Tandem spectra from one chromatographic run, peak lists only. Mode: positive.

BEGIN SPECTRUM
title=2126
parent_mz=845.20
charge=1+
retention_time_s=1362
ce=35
M/Z|relative abundance
303.09|50.9
345.09|3.9
435.15|3.0
465.06|35.2
533.08|2.8
551.00|14.9
597.02|2.8
683.17|4.0
712.96|100.0
END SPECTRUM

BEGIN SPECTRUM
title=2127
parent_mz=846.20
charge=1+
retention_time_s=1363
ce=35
M/Z|relative abundance
303.05|100.0
304.18|33.9
345.20|6.9
346.23|2.8
369.11|2.6
435.17|4.8
436.18|2.2
447.09|2.6
465.08|65.0
466.09|31.6
533.12|6.1
551.00|15.6
552.07|14.8
597.09|4.7
598.19|3.8
683.03|11.3
684.18|8.0
701.40|2.4
712.97|96.8
713.98|94.4
715.28|3.2
715.92|3.0
747.00|2.5
758.15|2.8
772.10|13.3
786.27|2.2
827.28|7.0
828.11|4.7
END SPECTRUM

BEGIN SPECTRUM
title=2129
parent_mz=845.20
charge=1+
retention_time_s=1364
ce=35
M/Z|relative abundance
303.10|52.1
345.06|3.9
435.15|2.6
465.06|32.4
533.10|3.6
551.07|14.7
596.97|2.6
683.00|5.4
713.01|100.0
END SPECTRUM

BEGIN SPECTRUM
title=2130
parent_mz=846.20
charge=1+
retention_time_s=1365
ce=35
M/Z|relative abundance
303.11|56.5
304.11|7.0
345.11|5.7
435.17|4.0
465.04|38.3
466.13|6.8
533.22|2.6
551.01|16.6
552.00|3.3
596.98|2.3
683.00|8.2
683.94|3.3
712.99|100.0
713.99|24.4
715.50|2.2
771.87|3.4
772.47|2.5
827.10|2.5
828.27|2.5
END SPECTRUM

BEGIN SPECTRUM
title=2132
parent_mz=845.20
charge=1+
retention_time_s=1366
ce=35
M/Z|relative abundance
303.10|50.0
345.18|4.4
435.18|2.6
465.04|32.8
533.14|2.7
551.01|14.4
597.06|2.5
683.06|5.5
712.96|100.0
END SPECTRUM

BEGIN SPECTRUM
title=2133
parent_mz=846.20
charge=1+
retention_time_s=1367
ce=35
M/Z|relative abundance
303.09|71.3
304.19|22.7
345.10|4.3
346.12|2.3
435.05|4.1
465.05|49.4
466.20|17.4
533.20|4.0
534.12|2.4
550.94|17.8
552.14|5.6
553.73|2.6
597.10|3.9
619.12|2.5
678.64|2.6
683.08|13.8
684.13|4.8
712.94|100.0
714.03|70.3
715.42|9.2
730.06|2.6
747.31|8.6
758.35|3.1
771.87|9.6
772.54|6.5
823.66|2.7
827.20|5.9
828.32|5.3
END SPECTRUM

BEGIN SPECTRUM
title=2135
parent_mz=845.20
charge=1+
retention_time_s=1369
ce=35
M/Z|relative abundance
303.10|55.5
345.20|3.8
435.14|2.7
465.04|33.5
533.07|3.0
551.08|13.9
597.00|2.4
618.97|3.1
683.01|3.9
712.99|100.0
826.95|2.7
END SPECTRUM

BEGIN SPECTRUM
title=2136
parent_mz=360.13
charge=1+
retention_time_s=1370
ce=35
M/Z|relative abundance
145.00|2.1
163.03|73.9
180.25|7.5
181.06|100.0
198.02|7.1
324.99|11.0
END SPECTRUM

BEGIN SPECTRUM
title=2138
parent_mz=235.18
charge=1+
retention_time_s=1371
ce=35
M/Z|relative abundance
86.09|100.0
END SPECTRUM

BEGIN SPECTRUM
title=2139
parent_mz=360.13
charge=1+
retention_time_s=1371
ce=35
M/Z|relative abundance
145.11|2.1
163.05|72.8
180.24|7.5
181.05|100.0
198.07|7.6
208.17|2.6
324.50|2.1
325.11|9.5
END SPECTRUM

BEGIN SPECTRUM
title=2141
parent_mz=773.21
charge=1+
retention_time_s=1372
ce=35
M/Z|relative abundance
303.05|41.4
345.17|2.9
413.20|2.8
449.09|10.3
465.10|100.0
611.01|32.8
626.95|42.7
END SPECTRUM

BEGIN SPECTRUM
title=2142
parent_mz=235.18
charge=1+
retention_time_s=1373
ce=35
M/Z|relative abundance
86.09|100.0
END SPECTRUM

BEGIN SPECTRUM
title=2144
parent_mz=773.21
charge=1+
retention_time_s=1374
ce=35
M/Z|relative abundance
303.17|46.0
345.05|2.6
413.19|2.2
447.15|2.1
449.22|8.6
465.06|100.0
610.97|31.5
626.97|50.9
END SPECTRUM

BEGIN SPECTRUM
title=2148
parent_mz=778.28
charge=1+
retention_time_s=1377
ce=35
M/Z|relative abundance
395.20|16.8
405.21|11.7
440.89|12.5
457.22|15.3
468.09|12.0
485.23|56.2
503.05|15.0
521.03|12.9
529.96|14.9
535.99|12.0
544.89|39.9
587.05|13.2
603.21|43.3
604.20|14.8
626.28|11.7
631.07|34.2
632.17|32.8
647.27|12.6
651.04|18.9
688.95|18.4
696.60|36.6
706.41|28.7
707.17|24.6
724.28|27.2
724.93|100.0
731.87|14.0
759.11|23.7
760.18|57.5
END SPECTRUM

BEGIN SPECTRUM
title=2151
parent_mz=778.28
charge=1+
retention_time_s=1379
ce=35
M/Z|relative abundance
398.43|10.9
419.15|12.5
435.39|10.3
473.20|16.1
485.22|93.7
502.74|38.0
544.69|14.7
586.72|29.0
603.16|17.7
614.14|10.9
621.10|13.0
630.68|12.6
631.29|11.5
632.19|16.5
644.69|10.1
647.15|14.4
651.06|18.6
679.09|21.9
688.51|25.3
689.17|11.0
695.15|16.1
706.88|61.6
724.20|35.5
724.86|100.0
729.08|10.7
732.04|21.6
741.92|10.7
759.98|55.2
END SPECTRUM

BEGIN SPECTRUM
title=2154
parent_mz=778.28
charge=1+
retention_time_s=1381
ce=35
M/Z|relative abundance
357.05|10.0
397.23|9.8
419.12|32.1
473.21|11.2
485.18|100.0
587.54|16.9
603.10|19.8
604.38|17.2
616.11|20.0
617.35|10.7
631.37|16.7
642.15|12.1
647.30|24.5
648.50|11.5
650.90|26.7
653.07|24.7
696.37|17.1
706.38|19.3
707.12|27.5
724.67|90.4
732.32|24.0
734.02|12.0
735.07|10.3
741.16|13.7
742.21|15.8
745.09|12.5
759.13|16.5
760.35|31.0
END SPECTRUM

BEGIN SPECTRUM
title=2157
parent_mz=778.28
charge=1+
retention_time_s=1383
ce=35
M/Z|relative abundance
290.98|14.7
397.22|19.3
398.32|13.9
419.19|38.8
485.07|49.6
544.93|15.8
557.70|18.4
562.62|19.2
586.92|17.4
593.55|14.5
598.33|68.3
605.02|13.2
607.24|15.4
631.30|16.4
632.17|28.1
651.20|15.4
659.97|18.2
688.66|17.6
706.19|16.4
707.00|27.3
724.72|100.0
731.01|14.4
732.13|61.4
734.23|22.7
742.33|14.7
746.56|16.1
759.19|21.0
760.31|46.2
END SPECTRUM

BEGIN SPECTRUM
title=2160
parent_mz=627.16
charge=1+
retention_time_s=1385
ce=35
M/Z|relative abundance
303.08|36.4
382.17|2.3
396.28|4.7
413.23|5.7
414.25|12.1
415.21|3.0
447.04|3.2
465.15|100.0
478.31|2.7
594.22|4.9
608.30|38.9
609.28|21.7
END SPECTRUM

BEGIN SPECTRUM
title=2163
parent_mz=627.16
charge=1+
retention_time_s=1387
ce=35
M/Z|relative abundance
303.10|33.9
396.17|2.4
413.24|2.1
414.24|6.8
447.21|2.0
465.01|100.0
594.38|2.4
608.32|19.9
609.29|9.5
END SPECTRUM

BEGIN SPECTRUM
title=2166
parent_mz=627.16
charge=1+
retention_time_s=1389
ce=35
M/Z|relative abundance
303.11|36.8
395.30|2.0
396.29|3.5
413.22|7.4
414.25|15.8
446.99|2.6
465.12|100.0
478.34|2.5
594.27|5.4
608.27|43.6
609.27|19.2
610.24|2.5
END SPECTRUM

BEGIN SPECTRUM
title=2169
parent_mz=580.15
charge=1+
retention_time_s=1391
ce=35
M/Z|relative abundance
247.10|24.7
248.21|13.6
259.08|8.7
260.17|6.0
271.04|5.9
275.08|8.4
276.14|5.2
289.07|10.6
290.08|8.7
291.14|34.3
292.22|23.3
301.02|26.0
302.04|20.1
303.16|10.9
304.19|10.4
409.12|40.9
410.11|58.8
411.19|8.3
412.18|8.7
427.03|72.2
428.05|100.0
435.16|6.6
436.21|12.1
439.01|4.9
440.04|7.8
453.08|11.2
454.13|25.2
562.09|15.2
END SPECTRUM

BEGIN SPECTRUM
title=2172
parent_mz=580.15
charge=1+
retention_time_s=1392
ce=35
M/Z|relative abundance
247.08|18.6
248.13|12.3
259.09|6.7
260.05|6.9
271.11|5.5
272.17|5.9
275.07|4.3
276.18|4.5
288.14|4.1
289.08|8.5
290.11|10.1
291.11|28.2
292.12|24.4
301.09|18.6
302.03|19.1
303.12|8.6
304.18|8.4
409.14|26.3
410.13|61.1
412.20|7.7
427.03|49.9
428.08|100.0
436.15|12.1
439.13|5.2
440.11|7.8
452.97|7.4
454.15|26.3
562.00|14.6
END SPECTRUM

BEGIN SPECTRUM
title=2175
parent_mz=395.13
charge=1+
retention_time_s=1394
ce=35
M/Z|relative abundance
185.05|55.4
232.09|12.4
233.08|100.0
333.98|2.4
335.04|2.9
364.12|92.4
365.25|48.9
END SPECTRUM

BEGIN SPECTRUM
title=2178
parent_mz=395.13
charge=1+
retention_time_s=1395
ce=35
M/Z|relative abundance
185.12|60.6
232.17|15.7
233.06|100.0
334.11|2.4
335.20|4.1
364.08|97.3
365.19|57.0
END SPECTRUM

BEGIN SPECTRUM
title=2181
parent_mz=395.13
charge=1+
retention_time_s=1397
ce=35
M/Z|relative abundance
185.01|54.8
232.12|14.9
233.07|100.0
334.13|2.6
335.17|3.6
364.06|90.0
365.18|52.2
END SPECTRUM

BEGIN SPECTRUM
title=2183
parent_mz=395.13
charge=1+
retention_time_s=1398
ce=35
M/Z|relative abundance
185.10|54.6
232.15|16.4
233.07|100.0
363.11|2.2
364.11|97.8
365.12|57.5
END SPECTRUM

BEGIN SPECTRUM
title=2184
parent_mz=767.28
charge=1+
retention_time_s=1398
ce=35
M/Z|relative abundance
395.14|100.0
END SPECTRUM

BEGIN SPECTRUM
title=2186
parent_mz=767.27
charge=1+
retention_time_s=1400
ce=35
M/Z|relative abundance
395.17|100.0
END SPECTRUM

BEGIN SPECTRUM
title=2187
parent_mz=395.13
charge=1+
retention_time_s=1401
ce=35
M/Z|relative abundance
185.10|55.1
232.12|17.0
233.07|94.1
335.24|2.4
364.08|100.0
365.13|58.7
380.14|2.1
END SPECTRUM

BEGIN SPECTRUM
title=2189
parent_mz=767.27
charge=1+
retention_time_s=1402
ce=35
M/Z|relative abundance
395.16|100.0
END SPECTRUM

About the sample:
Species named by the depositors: Eucommia ulmoides
Mass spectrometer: LTQ-FT (Thermo Fisher Scientific)
This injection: tissue: leaf; organism: Eucommia ulmoides; isolate: KDRI2022_SE33_EU0001
Project: Eucommia ulmoides leaf metabolite analysis
